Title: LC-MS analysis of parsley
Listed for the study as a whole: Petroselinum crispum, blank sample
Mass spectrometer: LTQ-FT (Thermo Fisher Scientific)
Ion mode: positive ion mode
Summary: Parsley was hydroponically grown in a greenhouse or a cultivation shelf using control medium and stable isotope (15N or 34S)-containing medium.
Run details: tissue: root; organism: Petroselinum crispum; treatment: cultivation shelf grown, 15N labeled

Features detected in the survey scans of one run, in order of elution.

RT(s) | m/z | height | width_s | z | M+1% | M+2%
3718 | 379.1606 | 6.9e4 | 9 | - | - | -
3718 | 227.5043 | 6.9e4 | 9 | - | - | -
3718 | 571.2700 | 6.8e4 | 9 | 1 | 59 | -
3718 | 142.2511 | 6.8e4 | 11 | - | - | -
3718 | 105.3791 | 6.6e4 | 7 | - | - | -
3718 | 570.2816 | 6.4e4 | 13 | 1 | 22 | 63
3718 | 568.2108 | 6.2e4 | 9 | - | - | -
3718 | 564.2879 | 6.1e4 | 11 | - | - | -
3718 | 142.2522 | 6.1e4 | 9 | - | - | -
3718 | 262.5710 | 5.7e4 | 13 | - | - | -
3718 | 310.7282 | 5.5e4 | 13 | - | - | -
3718 | 262.3794 | 5.1e4 | 13 | - | - | -
3718 | 284.3805 | 5.1e4 | 13 | - | - | -
3718 | 310.9970 | 5.0e4 | 13 | - | - | -
3718 | 162.6442 | 4.6e4 | 9 | - | - | -
3718 | 126.5026 | 4.6e4 | 9 | - | - | -
3718 | 227.5440 | 4.2e4 | 9 | - | - | -
3718 | 311.0271 | 4.1e4 | 9 | - | - | -
3718 | 162.7260 | 4.0e4 | 9 | - | - | -
3718 | 1145.5430 | 4.0e4 | 11 | 1 | 53 | -
3718 | 283.8784 | 3.9e4 | 13 | - | - | -
3718 | 142.2531 | 3.8e4 | 11 | - | - | -
3718 | 262.5925 | 3.7e4 | 9 | - | - | -
3718 | 103.5760 | 3.4e4 | 9 | - | - | -
3718 | 126.5398 | 3.4e4 | 11 | - | - | -
3718 | 1138.0131 | 3.4e4 | 13 | - | - | -
3718 | 227.9849 | 3.1e4 | 11 | - | - | -
3718 | 380.4981 | 3.1e4 | 11 | - | - | -
3718 | 378.7178 | 2.9e4 | 11 | - | - | -
3718 | 227.3447 | 2.9e4 | 11 | - | - | -
3718 | 105.1737 | 2.9e4 | 15 | - | - | -
3718 | 566.2429 | 2.7e4 | 11 | - | - | -
3718 | 129.1631 | 2.6e4 | 9 | - | - | -
3718 | 142.1263 | 2.6e4 | 11 | - | - | -
3718 | 283.8825 | 2.5e4 | 11 | - | - | -
3718 | 162.5012 | 2.5e4 | 9 | - | - | -
3718 | 142.1273 | 2.4e4 | 11 | - | - | -
3718 | 575.3190 | 2.3e4 | 15 | - | - | -
3718 | 563.3011 | 2.3e4 | 11 | - | - | -
3718 | 526.1179 | 2.3e4 | 19 | - | - | -
3718 | 552.4227 | 2.3e4 | 9 | - | - | -
3718 | 227.1854 | 2.3e4 | 9 | - | - | -
3718 | 126.5520 | 2.0e4 | 9 | - | - | -
3718 | 167.2432 | 1.9e4 | 9 | - | - | -
3718 | 380.3872 | 1.9e4 | 9 | - | - | -
3718 | 126.4409 | 1.9e4 | 9 | - | - | -
3718 | 228.1456 | 1.8e4 | 11 | - | - | -
3718 | 1139.3983 | 1.8e4 | 9 | - | - | -
3718 | 1125.6379 | 1.8e4 | 11 | - | - | -
3718 | 103.5427 | 1.7e4 | 9 | - | - | -
3718 | 126.6387 | 1.7e4 | 9 | - | - | -
3718 | 310.4298 | 1.7e4 | 7 | - | - | -
3718 | 162.9101 | 1.7e4 | 9 | - | - | -
3718 | 129.1624 | 1.6e4 | 9 | - | - | -
3718 | 189.3074 | 1.6e4 | 19 | - | - | -
3718 | 562.3334 | 1.5e4 | 15 | - | - | -
3718 | 129.2141 | 1.5e4 | 9 | - | - | -
3718 | 103.5097 | 1.5e4 | 9 | - | - | -
3718 | 167.0699 | 1.4e4 | 9 | - | - | -
3718 | 1137.4151 | 1.4e4 | 17 | 1 | 100 | -
3718 | 142.6282 | 1.4e4 | 13 | - | - | -
3720 | 569.3913 | 5.1e4 | 8 | 1 | 29 | -
3720 | 561.1983 | 4.8e4 | 17 | - | - | -
3720 | 190.3094 | 4.1e4 | 15 | - | - | -
3720 | 570.2734 | 3.3e4 | 17 | - | - | -
3720 | 571.2818 | 2.2e4 | 13 | - | - | -
3720 | 613.7950 | 2.0e4 | 13 | - | - | -
3720 | 120.5737 | 1.8e4 | 10 | - | - | -
3720 | 569.4063 | 1.8e4 | 15 | - | - | -
3720 | 208.9184 | 1.8e4 | 10 | - | - | -
3720 | 445.1627 | 1.8e4 | 10 | - | - | -
3720 | 173.8073 | 1.8e4 | 6 | - | - | -
3720 | 120.5287 | 1.6e4 | 10 | - | - | -
3720 | 173.7140 | 1.6e4 | 10 | - | - | -
3720 | 569.3673 | 1.6e4 | 18 | - | - | -
3720 | 569.1092 | 1.4e4 | 17 | 3 | 67 | -
3724 | 577.4795 | 2.5e4 | 21 | - | - | -
3732 | 553.2530 | 4.2e4 | 12 | 1 | 22 | -
3732 | 244.1917 | 1.9e4 | 15 | - | - | -
3735 | 729.2816 | 2.7e4 | 12 | 1 | 23 | -
3735 | 597.2793 | 2.0e4 | 12 | 1 | 21 | -
3740 | 651.1573 | 4.5e4 | 382 | - | - | -
3742 | 745.2743 | 6.7e4 | 15 | 1 | 24 | 3
3742 | 571.2613 | 1.3e4 | 17 | - | - | -
3747 | 789.2971 | 6.4e4 | 10 | 1 | 18 | -
3747 | 583.2615 | 4.3e4 | 13 | 1 | 19 | 3
3747 | 657.2985 | 3.0e4 | 15 | 1 | 21 | 5
3747 | 610.2595 | 2.1e4 | 18 | - | - | -
3750 | 683.1910 | 1.9e4 | 18 | 1 | 20 | 8
3750 | 381.0802 | 1.7e4 | 387 | - | - | -
3752 | 665.1803 | 1.5e4 | 16 | 1 | 23 | 9
3752 | 307.2404 | 1.3e4 | 16 | 1 | 13 | -
3755 | 567.2301 | 2.1e4 | 21 | - | - | -
3755 | 647.2776 | 1.4e4 | 29 | - | - | -
3760 | 801.2765 | 5.4e4 | 19 | 1 | 23 | 3
3760 | 645.2628 | 1.7e4 | 75 | 1 | 21 | -
3766 | 600.2748 | 6.6e4 | 13 | - | - | -
3766 | 631.2828 | 3.5e4 | 16 | 1 | 21 | -
3766 | 617.2672 | 1.4e4 | 16 | 1 | 19 | -
3774 | 785.3045 | 1.6e4 | 15 | - | - | -
3776 | 787.2653 | 2.0e4 | 18 | 1 | 43 | 13
3779 | 673.2526 | 2.0e4 | 13 | 1 | 20 | -
3779 | 510.2301 | 1.7e4 | 13 | 1 | 17 | -
3779 | 355.2305 | 1.3e4 | 15 | 1 | 14 | -
3781 | 581.2457 | 4.8e4 | 16 | 1 | 20 | 2
3781 | 839.3833 | 1.7e4 | 13 | 1 | 30 | -
3784 | 613.2719 | 5.4e4 | 16 | 1 | 22 | 1
3784 | 667.3087 | 2.7e4 | 13 | 1 | 21 | 4
3787 | 675.3087 | 7.5e4 | 13 | 1 | 24 | 3
3787 | 389.2225 | 6.9e4 | 18 | 1 | 19 | -
3789 | 744.2766 | 2.1e4 | 16 | - | - | -
3795 | 759.2945 | 1.8e4 | 14 | 1 | 26 | -
3795 | 545.2296 | 1.3e4 | 16 | 1 | 22 | -
3797 | 728.2814 | 4.5e4 | 16 | - | - | -
3800 | 553.2508 | 3.2e4 | 16 | 1 | 17 | 3
3800 | 811.4497 | 2.9e4 | 16 | 1 | 34 | 8
3800 | 715.3172 | 2.0e4 | 13 | 1 | 22 | -
3800 | 324.2078 | 1.8e4 | 80 | - | - | -
3803 | 584.2802 | 2.7e4 | 13 | - | - | -
3805 | 585.2414 | 1.9e4 | 22 | 1 | 23 | -
3805 | 821.3032 | 1.6e4 | 33 | 1 | 29 | -
3808 | 568.2486 | 6.1e4 | 17 | - | - | -
3808 | 727.2675 | 5.1e4 | 17 | 1 | 25 | -
3808 | 631.2827 | 4.4e4 | 19 | 1 | 17 | 3
3811 | 569.2284 | 1.6e4 | 19 | 1 | 27 | -
3813 | 413.2127 | 7.0e4 | 17 | 1 | 14 | 2
3813 | 273.1854 | 1.5e4 | 17 | 1 | 13 | -
3817 | 317.2822 | 1.9e4 | 14 | 1 | 12 | -
3819 | 324.2076 | 1.7e4 | 17 | - | - | -
3822 | 560.2398 | 1.9e4 | 17 | 2 | 52 | -
3822 | 629.2665 | 1.8e4 | 17 | 1 | 19 | -
3825 | 673.2514 | 4.1e4 | 17 | 1 | 21 | 4
3825 | 601.2715 | 3.5e4 | 17 | 1 | 17 | -
3828 | 407.2328 | 5.9e4 | 25 | 1 | 16 | 2
3828 | 439.2592 | 3.2e4 | 17 | 1 | 16 | -
3828 | 391.2852 | 1.5e4 | 450 | - | - | -
3833 | 324.2074 | 1.7e4 | 19 | - | - | -
3839 | 845.4191 | 2.2e4 | 14 | 1 | 29 | 9
3841 | 300.1316 | 2.2e4 | 16 | 2 | 24 | -
3841 | 641.2036 | 1.6e4 | 24 | 1 | 30 | -
3844 | 585.2765 | 6.5e4 | 22 | 1 | 22 | 3
3849 | 572.2801 | 2.1e4 | 13 | - | - | -
3852 | 447.3015 | 1.6e4 | 13 | 1 | 15 | -
3855 | 375.2697 | 1.3e4 | 13 | 1 | 14 | -
3857 | 659.2779 | 7.1e4 | 26 | 1 | 21 | 4
3857 | 728.2822 | 3.7e4 | 13 | - | - | -
3860 | 589.2720 | 4.2e4 | 26 | 1 | 17 | 3
3860 | 610.2596 | 2.2e4 | 15 | - | - | -
3862 | 380.1900 | 1.8e4 | 15 | 1 | 37 | 19
3862 | 381.1795 | 1.4e4 | 18 | 1 | 25 | -
3870 | 526.7305 | 5.9e4 | 18 | 2 | 53 | -
3870 | 957.5087 | 4.5e4 | 15 | 1 | 34 | 7
3870 | 518.7443 | 2.8e4 | 15 | 2 | 45 | -
3870 | 633.4015 | 2.0e4 | 15 | 1 | 28 | -
3883 | 657.2615 | 2.0e4 | 19 | 1 | 22 | -
3891 | 570.2638 | 1.8e4 | 14 | - | - | -
3894 | 567.2297 | 2.2e4 | 16 | 1 | 17 | -
3902 | 560.2402 | 1.8e4 | 19 | 2 | 47 | -
3908 | 613.2760 | 7.2e4 | 22 | 1 | 24 | 3
3908 | 629.2666 | 3.4e4 | 14 | 1 | 20 | -
3908 | 521.2653 | 2.7e4 | 16 | 1 | 18 | -
3910 | 729.2781 | 7.1e4 | 16 | 1 | 29 | 3
3910 | 608.2434 | 3.0e4 | 19 | - | - | -
3910 | 658.2934 | 1.4e4 | 19 | 1 | 27 | -
3913 | 324.2076 | 1.8e4 | 116 | - | - | -
3916 | 568.2486 | 1.4e4 | 19 | - | - | -
3927 | 641.2663 | 4.7e4 | 17 | 1 | 22 | 3
3927 | 389.3315 | 2.5e4 | 14 | 1 | 18 | -
3927 | 871.3546 | 1.7e4 | 17 | 1 | 34 | 12
3930 | 675.3081 | 2.9e4 | 25 | 1 | 24 | 4
3932 | 469.1896 | 5.9e4 | 19 | 1 | 17 | 2
3941 | 575.2925 | 3.1e4 | 14 | 1 | 18 | -
3941 | 839.3830 | 2.0e4 | 14 | 1 | 27 | 5
3941 | 453.2390 | 1.4e4 | 17 | - | - | -
3941 | 743.2628 | 1.3e4 | 14 | 1 | 25 | -
3944 | 631.2829 | 2.8e4 | 17 | 1 | 22 | 5
3946 | 609.2405 | 7.5e4 | 19 | 1 | 24 | -
3946 | 672.2964 | 5.3e4 | 14 | - | - | -
3949 | 553.2507 | 5.4e4 | 33 | 1 | 18 | 2
3954 | 754.3282 | 9.8e4 | 16 | - | - | -
3968 | 599.2559 | 5.2e4 | 22 | 1 | 21 | 2
3968 | 324.2075 | 1.8e4 | 22 | - | - | -
3968 | 601.2357 | 1.4e4 | 16 | 1 | 20 | -
3968 | 453.2390 | 1.3e4 | 19 | 1 | 21 | -
3974 | 709.3295 | 1.8e4 | 14 | 1 | 31 | -
3979 | 627.2507 | 6.9e4 | 19 | 1 | 23 | 2
3979 | 608.2433 | 3.5e4 | 16 | - | - | -
3979 | 658.2934 | 1.4e4 | 16 | 1 | 15 | 4
3999 | 533.2781 | 1.7e4 | 17 | 1 | 17 | -
4004 | 641.2660 | 5.3e4 | 17 | 1 | 24 | 3
4004 | 757.2772 | 1.4e4 | 17 | 1 | 26 | 6
4007 | 627.2236 | 2.0e4 | 17 | 1 | 23 | 5
4015 | 741.2826 | 8.8e4 | 17 | 1 | 32 | 3
4018 | 599.2558 | 7.5e4 | 19 | 1 | 26 | 3
4031 | 651.2908 | 2.4e4 | 15 | 1 | 20 | -
4034 | 611.2587 | 1.7e4 | 20 | 1 | 23 | -
4039 | 519.2635 | 4.9e4 | 16 | 1 | 20 | 2
4047 | 1019.3293 | 6.8e4 | 17 | 1 | 38 | 8
4047 | 624.2883 | 1.8e4 | 14 | - | - | -
4052 | 599.2559 | 4.3e4 | 19 | 1 | 23 | -
